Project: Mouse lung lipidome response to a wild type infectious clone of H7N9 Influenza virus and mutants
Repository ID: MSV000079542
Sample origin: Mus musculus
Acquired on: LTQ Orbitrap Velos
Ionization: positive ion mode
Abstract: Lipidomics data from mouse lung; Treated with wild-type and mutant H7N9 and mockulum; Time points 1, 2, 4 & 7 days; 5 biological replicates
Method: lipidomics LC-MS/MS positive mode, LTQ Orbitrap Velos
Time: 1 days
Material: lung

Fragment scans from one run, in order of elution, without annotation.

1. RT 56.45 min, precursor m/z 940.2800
strong (50-100%) at m/z 355.094 357.139 429.152 430.109 431.121 505.219 891.187 905.224.
medium (15-50%) at m/z 297.065 308.168 342.030 343.333 447.123 595.289 653.215 729.525 869.881 875.345 877.970 922.020 922.815.
weak (0-15%) at m/z 598.724.

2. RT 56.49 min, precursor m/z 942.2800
strong (50-100%) at m/z 431.100 893.336 907.196.
medium (15-50%) at m/z 355.088 356.135 357.010 373.127 428.849 432.145 433.214 447.350 756.551 882.879 912.593 923.868 924.983.
weak (0-15%) at m/z 270.937 281.137 344.954 522.277 694.536 877.230.

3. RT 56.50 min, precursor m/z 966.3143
strong (50-100%) at m/z 355.044 429.122.
medium (15-50%) at m/z 281.046 341.076 371.109 889.336 903.314.
weak (0-15%) at m/z 267.081 324.954 355.788 445.161 503.235 519.202 577.258 633.668 651.239 905.945 947.997 948.948.

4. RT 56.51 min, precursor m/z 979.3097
strong (50-100%) at m/z 798.676 960.842 961.799.
medium (15-50%) at m/z 347.267 373.351 418.264 461.914 610.469 640.160 673.172 712.263 741.609 746.446 761.527 769.800 775.523 838.368 906.655 916.688 919.197 933.955 936.002.

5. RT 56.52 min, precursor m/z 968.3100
strong (50-100%) at m/z 355.048 429.133 430.073 431.177 891.347.
medium (15-50%) at m/z 267.009 341.077 356.098 357.054 371.071 447.244 653.284 890.006 905.228 950.045 950.988.
weak (0-15%) at m/z 325.071 372.046 445.221 446.087 503.161 890.698.

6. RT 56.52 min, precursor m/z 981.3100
strong (50-100%) at m/z 281.169 283.299 370.235 429.252 503.248.
medium (15-50%) at m/z 266.205 282.166 311.337 341.159 342.298 355.088 387.271 504.116 639.759 642.208 835.580 841.703 863.548 894.075 901.775 907.706 922.937.

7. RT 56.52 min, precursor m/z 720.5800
strong (50-100%) at m/z 184.072.
medium (15-50%) at m/z 185.076.
weak (0-15%) at m/z 186.077 720.578.

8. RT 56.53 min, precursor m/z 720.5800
strong (50-100%) at m/z 183.978.
medium (15-50%) at m/z 184.945.
weak (0-15%) at m/z 185.968 479.468 480.328 579.653.

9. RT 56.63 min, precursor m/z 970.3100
strong (50-100%) at m/z 430.998 433.292 893.434 907.328 952.028 952.943.
medium (15-50%) at m/z 343.998 355.089 356.261 357.155 372.009 373.134 375.116 429.142 432.017 550.199 704.583 808.680 853.488 860.950 873.629 909.888.

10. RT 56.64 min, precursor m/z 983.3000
strong (50-100%) at m/z 964.801 966.121.
medium (15-50%) at m/z 247.303 255.204 355.185 358.098 369.419 373.187 432.216 476.429 581.426 703.846 726.298 753.767 810.497 879.832 908.777 910.949 940.732 968.299.
weak (0-15%) at m/z 523.483 828.004.

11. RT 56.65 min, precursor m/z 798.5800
strong (50-100%) at m/z 657.668.
medium (15-50%) at m/z 184.047 656.721 755.574.
weak (0-15%) at m/z 655.695 738.617 739.570.

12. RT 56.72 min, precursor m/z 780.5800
strong (50-100%) at m/z 639.617.
medium (15-50%) at m/z 392.318 393.325.
weak (0-15%) at m/z 387.320 388.304 389.322 390.313 391.330 394.310 640.356 721.522 762.658.

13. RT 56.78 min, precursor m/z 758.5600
strong (50-100%) at m/z 184.006 698.527 699.524.
medium (15-50%) at m/z 617.592.
weak (0-15%) at m/z 281.013 294.362 429.071 503.227 574.496 575.499 660.607 697.579 740.804.

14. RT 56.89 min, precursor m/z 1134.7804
strong (50-100%) at m/z 1116.922.
medium (15-50%) at m/z 630.707.
weak (0-15%) at m/z 612.702 648.694 687.587 792.870 954.867 971.788 972.867 1074.951 1115.970 1117.687.

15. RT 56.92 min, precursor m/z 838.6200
strong (50-100%) at m/z 184.022 653.619.
medium (15-50%) at m/z 778.679.
weak (0-15%) at m/z 185.016 756.730 761.585 779.629 791.689.

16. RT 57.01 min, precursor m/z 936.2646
strong (50-100%) at m/z 354.966 371.079 429.217 445.099.
medium (15-50%) at m/z 281.143 299.312 325.063 341.043 802.998 877.677 918.083 918.826.
weak (0-15%) at m/z 266.979 503.283 520.420 596.518 604.706 756.534 790.675 824.342 848.833 876.535.

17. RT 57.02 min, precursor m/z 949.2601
strong (50-100%) at m/z 611.849 728.209 871.902 931.973.
medium (15-50%) at m/z 464.511 507.356 555.524 625.508 644.610 655.615 703.832 711.745 730.572 739.639 761.930 797.912 809.686 825.833 832.871 911.759 919.755 930.853.

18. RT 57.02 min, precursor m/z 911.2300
strong (50-100%) at m/z 281.010 355.042 356.038 357.085 371.072 372.082 373.074 374.086 430.094 445.087 446.071 447.108.
medium (15-50%) at m/z 282.020 283.031 341.070 342.073 343.021 429.123 431.122 432.184 448.207 522.185.

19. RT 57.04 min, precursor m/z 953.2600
strong (50-100%) at m/z 893.712 894.775.
medium (15-50%) at m/z 281.030 319.227 351.356 723.921 734.542 769.813 785.562 791.644 807.764 868.526 934.927 936.025.
weak (0-15%) at m/z 297.173 371.291 377.249 429.238 563.701 738.838 765.530 834.868.

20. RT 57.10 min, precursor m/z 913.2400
strong (50-100%) at m/z 149.044 285.008 286.008 287.005 299.061 301.057 357.066 361.025.
medium (15-50%) at m/z 151.041 184.072 223.063 225.043 281.051 282.051 283.046 288.006 300.060 343.015 355.069 356.069 358.066 360.028.

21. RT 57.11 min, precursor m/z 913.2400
strong (50-100%) at m/z 283.017 343.023 357.049 372.117 373.103 374.089 431.110 432.105 446.144 447.168 448.162 449.137.
medium (15-50%) at m/z 281.025 282.040 342.000 344.041 355.083 356.062 358.102 359.090 371.104 375.129.

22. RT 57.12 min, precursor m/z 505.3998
strong (50-100%) at m/z 487.431.
medium (15-50%) at m/z 281.038 282.985 447.235 460.343.
weak (0-15%) at m/z 282.153 307.126 401.143 415.118 416.191 417.078 424.348 427.444 429.396 445.430 446.445 469.523 486.501 488.423 489.173 497.012.

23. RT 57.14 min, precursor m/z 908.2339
strong (50-100%) at m/z 355.068.
medium (15-50%) at m/z 281.050 285.008 299.061 341.016 359.027.
weak (0-15%) at m/z 149.044 223.062 225.041 266.998 429.086.

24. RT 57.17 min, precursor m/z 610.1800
strong (50-100%) at m/z 355.068.
medium (15-50%) at m/z 149.044 221.083 239.094 281.050 285.008 299.061 400.983.
weak (0-15%) at m/z 167.055 266.998 283.262 344.975 415.035 418.994.

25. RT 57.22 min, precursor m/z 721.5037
strong (50-100%) at m/z 184.072.
medium (15-50%) at m/z 185.076 598.551.
weak (0-15%) at m/z 146.981 186.077.

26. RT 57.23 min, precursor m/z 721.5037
strong (50-100%) at m/z 184.012 598.574.
medium (15-50%) at m/z 184.956.
weak (0-15%) at m/z 185.992 581.660.

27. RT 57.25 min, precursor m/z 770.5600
strong (50-100%) at m/z 629.597.
medium (15-50%) at m/z 711.544 726.568.
weak (0-15%) at m/z 184.007 628.639 710.615 727.544.

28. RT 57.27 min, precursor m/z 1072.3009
strong (50-100%) at m/z 1037.149.
medium (15-50%) at m/z 281.007 355.075 429.147 503.286 940.909 1011.895 1012.758 1028.008 1054.012 1054.746.
weak (0-15%) at m/z 371.179 445.180 476.387 577.076 599.879 787.252 817.850 857.757 1026.106 1037.862 1055.779.

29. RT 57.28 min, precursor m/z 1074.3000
strong (50-100%) at m/z 1039.274.
medium (15-50%) at m/z 355.116 356.079 357.225 429.194 430.260 498.506 772.778 933.886 950.972 999.802 1037.945 1055.614 1056.638 1057.477.
weak (0-15%) at m/z 342.070 372.123 504.208 505.258 521.367 820.719 1015.869.

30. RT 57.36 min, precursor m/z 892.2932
strong (50-100%) at m/z 355.031 429.048 445.171 756.746 807.675 815.380 834.628 874.732.
medium (15-50%) at m/z 281.041 283.318 341.098 371.158 503.180 577.126 707.597 781.754 810.769 829.837 831.739 832.598 833.729 873.768.

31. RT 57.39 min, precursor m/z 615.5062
strong (50-100%) at m/z 358.057 359.189 597.646.
medium (15-50%) at m/z 357.066 360.154 557.666 580.569 598.623.
weak (0-15%) at m/z 165.140 223.198 283.193 331.315 355.162 356.227 375.257 518.280 541.532 552.484 555.520 573.627 582.304 596.689.

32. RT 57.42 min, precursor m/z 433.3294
strong (50-100%) at m/z 127.064 141.071 275.044 289.053.
medium (15-50%) at m/z 85.108 99.100 148.954 293.114 307.166 320.914 322.884 415.388.
weak (0-15%) at m/z 210.924 344.976 416.417.

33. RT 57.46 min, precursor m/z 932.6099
strong (50-100%) at m/z 627.629 914.766.
medium (15-50%) at m/z 630.490 756.666 770.753 830.800 847.661 851.718 869.767 872.809 876.857 900.533.
weak (0-15%) at m/z 287.000 478.463 700.685 715.355 762.871 764.630 850.661 888.899 896.798 915.882.

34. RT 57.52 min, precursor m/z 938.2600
strong (50-100%) at m/z 355.109 920.878.
medium (15-50%) at m/z 281.130 284.021 340.980 342.091 357.003 371.220 373.189 408.222 429.108 431.047 447.194 678.696 688.839 696.705 756.931 767.710 833.804 879.013 880.752 919.777.

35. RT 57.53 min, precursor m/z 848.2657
strong (50-100%) at m/z 355.053 371.078 445.133.
medium (15-50%) at m/z 266.950 280.990 341.014 429.077 519.103 788.576.
weak (0-15%) at m/z 184.044 297.086 503.112 593.095 706.635 707.711 787.667 789.581 829.693 830.747.

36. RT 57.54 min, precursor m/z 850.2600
strong (50-100%) at m/z 355.047 357.051 371.109 373.096 445.138 447.183 790.616 791.640.
medium (15-50%) at m/z 184.029 266.925 281.063 283.085 341.057 343.015 356.091 372.140 429.143 431.168 446.153 519.094 521.185 832.782.

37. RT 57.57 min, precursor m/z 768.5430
strong (50-100%) at m/z 627.557.
medium (15-50%) at m/z 709.545 725.518.
weak (0-15%) at m/z 708.582.

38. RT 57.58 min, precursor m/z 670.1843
strong (50-100%) at m/z 341.017 359.027.
medium (15-50%) at m/z 149.044 221.083 225.042 239.094 283.262 285.008 299.061 355.068 429.087.
weak (0-15%) at m/z 167.055 281.050 284.265 311.293 312.297 400.983 418.994 475.002.

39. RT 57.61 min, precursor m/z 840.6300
strong (50-100%) at m/z 183.986.
medium (15-50%) at m/z 184.980.
weak (0-15%) at m/z 655.594 781.590 782.641.

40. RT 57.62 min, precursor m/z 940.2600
strong (50-100%) at m/z 921.946 922.781.
medium (15-50%) at m/z 356.191 357.141 373.033 431.083 679.707 851.854 878.804 880.029 880.763 881.709.
weak (0-15%) at m/z 358.216 371.015 448.292 504.332 820.543 852.638 855.833 894.900 895.744 896.828.

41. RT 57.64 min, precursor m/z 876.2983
strong (50-100%) at m/z 816.631 817.575.
medium (15-50%) at m/z 815.632 818.646 857.775 858.720.
weak (0-15%) at m/z 184.035 371.098 429.172 445.223 577.604 578.361 691.730 756.671 790.695 791.669 798.431 799.521 812.720 813.882 830.895 859.758.

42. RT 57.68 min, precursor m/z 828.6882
strong (50-100%) at m/z 184.072.
weak (0-15%) at m/z 146.981 185.076 282.278 309.277 645.476 648.624.

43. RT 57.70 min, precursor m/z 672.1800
strong (50-100%) at m/z 149.044 225.042 341.016 343.015 359.027 361.024.
medium (15-50%) at m/z 167.055 221.083 222.084 223.079 227.038 239.094 285.008 286.008 287.005 299.059 342.016 355.069 356.066 357.064 360.027 402.981.

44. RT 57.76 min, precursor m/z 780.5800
strong (50-100%) at m/z 364.262 390.310 417.367 639.618.
medium (15-50%) at m/z 391.332 392.316 762.643.
weak (0-15%) at m/z 266.273 364.969 388.330 389.341 393.304 394.340 721.558.

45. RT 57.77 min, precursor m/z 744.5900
strong (50-100%) at m/z 183.988 603.577.
medium (15-50%) at m/z 684.567.
weak (0-15%) at m/z 504.373 685.657.

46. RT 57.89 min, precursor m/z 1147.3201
strong (50-100%) at m/z 1112.205.
medium (15-50%) at m/z 355.014 429.067 430.154.
weak (0-15%) at m/z 281.068 282.060 341.085 342.134 356.072 371.108 445.169 503.076 504.168 1095.833 1111.062.

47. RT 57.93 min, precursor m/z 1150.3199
strong (50-100%) at m/z 1115.320.
medium (15-50%) at m/z 1114.195.
weak (0-15%) at m/z 341.047 355.091 356.156 357.169 429.222 430.164 431.100 432.193 504.234.

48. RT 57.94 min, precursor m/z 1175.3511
strong (50-100%) at m/z 355.058 429.119 430.120.
medium (15-50%) at m/z 281.101 341.096 356.184 371.167 445.161 504.144 1112.355.
weak (0-15%) at m/z 248.920 266.988 281.935 324.967 342.101 446.227 503.167 519.305 577.041 578.221 873.968 1110.700.

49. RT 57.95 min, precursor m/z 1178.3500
strong (50-100%) at m/z 355.183 356.155 357.145 429.159 430.193 431.125 1115.410.
medium (15-50%) at m/z 281.045 282.031 341.142 342.109 359.051 371.237 373.197 432.158 433.155 447.256 504.146 505.273 506.219 1113.668 1114.702.

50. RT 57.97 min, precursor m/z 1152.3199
strong (50-100%) at m/z 147.155 153.881 154.893 288.909 288.939 336.371 374.654 493.177 729.581 752.620 762.951 768.364 812.901 1104.546 1136.252.

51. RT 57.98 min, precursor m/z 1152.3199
strong (50-100%) at m/z 1117.286.
medium (15-50%) at m/z 431.176 1116.459.
weak (0-15%) at m/z 342.987 355.114 356.138 357.041 358.027 429.179 430.084 432.068 433.154.

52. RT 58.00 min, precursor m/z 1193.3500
strong (50-100%) at m/z 811.550 813.228 860.917 882.229 891.361 1009.766 1133.278 1175.241 1176.073 1177.184.
medium (15-50%) at m/z 267.927 346.300 465.355 550.750 795.277 819.026 826.492 850.717 986.640 995.688 1010.696 1031.493.

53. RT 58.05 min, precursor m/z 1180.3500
strong (50-100%) at m/z 357.174 429.110 430.031 431.151 432.081 1117.354.
medium (15-50%) at m/z 267.053 284.073 341.889 343.067 355.104 356.050 358.107 433.195 505.134 506.054 1116.628.
weak (0-15%) at m/z 283.061 327.945 341.016 507.281 1162.133.

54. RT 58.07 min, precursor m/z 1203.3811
strong (50-100%) at m/z 802.015 810.828 816.424 1143.010 1145.142 1146.125 1185.350.
medium (15-50%) at m/z 356.031 496.403 615.696 768.653 782.511 794.614 806.871 807.679 808.936 860.721 903.850 975.726 1032.170 1088.205 1121.456.

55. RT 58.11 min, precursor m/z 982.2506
strong (50-100%) at m/z 281.069 355.010 371.081 429.044 445.178.
medium (15-50%) at m/z 267.063 297.181 341.107 375.208 503.157 519.144.
weak (0-15%) at m/z 222.908 282.097 325.041 359.110 430.172 431.206 703.670 835.915 927.854 964.094 964.880.

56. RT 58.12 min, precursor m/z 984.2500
strong (50-100%) at m/z 355.123 371.119 429.136 447.201.
medium (15-50%) at m/z 267.086 268.245 281.134 341.118 342.000 342.963 356.223 357.161 372.150 373.145 430.194 431.137 445.192 446.284 505.110 575.641 965.977 966.950.

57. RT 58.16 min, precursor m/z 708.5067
strong (50-100%) at m/z 495.264 551.326 607.388.
weak (0-15%) at m/z 184.072 439.201 663.450.

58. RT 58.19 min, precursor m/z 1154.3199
strong (50-100%) at m/z 1119.196.

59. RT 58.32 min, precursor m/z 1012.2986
strong (50-100%) at m/z 429.186 503.199 963.293.
medium (15-50%) at m/z 281.075 340.985 355.143 651.352 977.245.
weak (0-15%) at m/z 267.016 356.255 369.126 371.108 445.258 770.770 897.852 923.855 955.450 956.711 962.370.

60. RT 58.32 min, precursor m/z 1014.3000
strong (50-100%) at m/z 965.001.
medium (15-50%) at m/z 355.070 431.180 979.439.
weak (0-15%) at m/z 251.031 267.028 282.091 327.003 357.275 371.290 429.196 430.159 432.107 444.987 503.079 505.331 519.063 727.193 878.480 936.801 963.866 977.992.

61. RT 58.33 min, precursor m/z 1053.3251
strong (50-100%) at m/z 786.115 810.892 953.812 992.222 1007.822 1035.162.
medium (15-50%) at m/z 429.519 689.724 713.278 721.768 771.608 772.811 798.555 811.859 822.842 868.731 915.345 972.030 994.174 1003.564 1010.531 1035.805.

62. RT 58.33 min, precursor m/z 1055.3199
strong (50-100%) at m/z 433.313.
medium (15-50%) at m/z 355.017 356.081 444.484 505.416 629.521 981.126 995.818 1032.806 1037.433 1038.088.
weak (0-15%) at m/z 340.907 416.106 504.080 611.623 649.707 652.196 805.535 831.710 940.042 980.393 1012.296.

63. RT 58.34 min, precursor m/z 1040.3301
strong (50-100%) at m/z 354.987 429.068 503.086.
medium (15-50%) at m/z 281.004 341.021 371.133 445.094 963.264 977.219.
weak (0-15%) at m/z 221.081 237.037 266.887 325.029 415.135 430.080 519.072 651.090 741.012 962.375 1021.900.
